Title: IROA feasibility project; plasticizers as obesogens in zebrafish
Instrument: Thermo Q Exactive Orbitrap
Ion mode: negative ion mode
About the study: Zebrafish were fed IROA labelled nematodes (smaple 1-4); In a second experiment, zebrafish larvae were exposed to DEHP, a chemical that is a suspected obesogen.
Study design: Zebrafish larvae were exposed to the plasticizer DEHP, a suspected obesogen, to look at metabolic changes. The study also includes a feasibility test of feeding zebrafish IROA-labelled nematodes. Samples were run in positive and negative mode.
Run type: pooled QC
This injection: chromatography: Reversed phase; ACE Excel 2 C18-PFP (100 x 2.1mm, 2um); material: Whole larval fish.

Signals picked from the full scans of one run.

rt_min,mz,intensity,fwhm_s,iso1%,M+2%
17.02,107.012,5.7e5,3,-,-
17.02,159.031,5.5e5,2,-,-
17.02,132.032,4.7e5,2,4,-
17.02,182.047,4.2e5,3,-,-
17.02,168.032,3.8e5,3,-,-
17.02,104.013,3.8e5,4,-,-
17.02,145.016,3.8e5,3,5,-
17.02,144.032,3.7e5,3,-,-
17.02,169.039,2.9e5,4,-,-
17.02,133.028,2.7e5,4,-,-
17.02,145.040,2.6e5,4,-,-
17.02,150.031,2.6e5,3,-,-
17.02,129.021,2.3e5,4,-,-
17.02,160.039,2.2e5,2,-,-
17.02,135.044,2.0e5,3,-,-
17.02,155.024,1.9e5,3,-,-
17.02,146.024,1.8e5,2,-,-
17.02,171.032,1.8e5,2,-,-
17.02,186.042,1.7e5,2,-,-
17.03,116.025,6.7e6,4,6,4
17.03,130.041,1.7e6,4,-,-
17.03,103.017,1.7e6,4,6,7
17.03,146.036,4.0e5,3,-,-
17.03,184.063,4.0e5,3,-,-
17.03,124.028,3.8e5,5,6,22
17.03,109.004,2.7e5,4,-,-
17.03,144.056,2.7e5,4,-,-
17.03,158.060,2.6e5,5,-,-
17.03,123.020,2.4e5,5,-,-
17.03,183.055,2.1e5,4,-,-
17.03,156.045,2.1e5,4,-,-
17.03,196.063,2.0e5,3,-,-
17.04,105.033,1.9e6,5,-,-
17.04,130.028,1.7e6,5,-,-
17.04,144.044,1.6e6,6,-,-
17.04,119.049,1.4e6,6,-,-
17.04,120.044,6.3e5,3,-,-
17.04,132.044,3.6e5,5,-,-
17.04,84.028,3.1e5,4,-,-
17.04,93.033,3.1e5,4,-,-
17.04,96.033,2.1e5,3,-,-
17.05,89.014,2.7e6,3,-,-
17.05,141.021,2.0e6,3,5,7
17.05,114.010,1.7e6,2,9,-
17.05,155.036,1.1e6,3,5,-
17.05,140.025,1.1e6,2,-,-
17.05,129.033,9.8e5,2,9,-
17.05,128.013,8.7e5,2,5,16
17.05,128.025,8.6e5,2,-,-
17.05,115.030,7.8e5,2,-,-
17.05,142.041,7.5e5,2,-,-
17.05,117.033,7.2e5,5,-,-
17.05,113.014,6.7e5,1,7,22
17.05,127.017,5.5e5,2,9,8
17.05,154.029,5.2e5,2,-,-
17.05,142.028,5.0e5,2,-,-
17.05,144.020,4.7e5,2,3,-
17.05,167.036,4.6e5,2,-,-
17.05,106.017,4.2e5,3,6,-
17.05,165.020,3.9e5,1,-,-
17.05,91.003,3.6e5,2,-,-
17.05,166.016,3.5e5,2,-,-
17.05,168.044,3.3e5,2,-,-
17.05,169.052,3.3e5,3,-,-
17.05,102.022,2.8e5,3,-,-
17.05,154.041,2.8e5,2,-,-
17.05,140.013,2.5e5,2,-,-
17.05,180.032,2.5e5,1,-,-
17.05,181.052,2.4e5,2,-,-
17.05,145.028,2.3e5,2,-,-
17.05,143.049,2.3e5,3,-,-
17.05,158.037,2.3e5,2,-,-
17.05,121.004,2.2e5,3,-,-
17.05,138.010,2.2e5,2,-,-
17.05,126.010,1.9e5,1,-,-
17.05,179.036,1.8e5,2,-,-
17.05,131.026,1.7e5,3,-,-
17.05,194.047,1.6e5,2,-,-
17.05,156.057,1.6e5,3,-,-
17.05,153.033,1.5e5,2,-,-
17.05,82.017,5.6e5,6,-,-
17.05,79.029,4.4e5,3,-,-
17.05,97.004,3.8e5,6,-,-
17.06,88.006,5.1e5,3,-,-
17.06,79.029,3.9e5,4,-,-
17.07,111.020,3.4e5,6,-,-
17.08,78.022,1.9e5,5,-,-
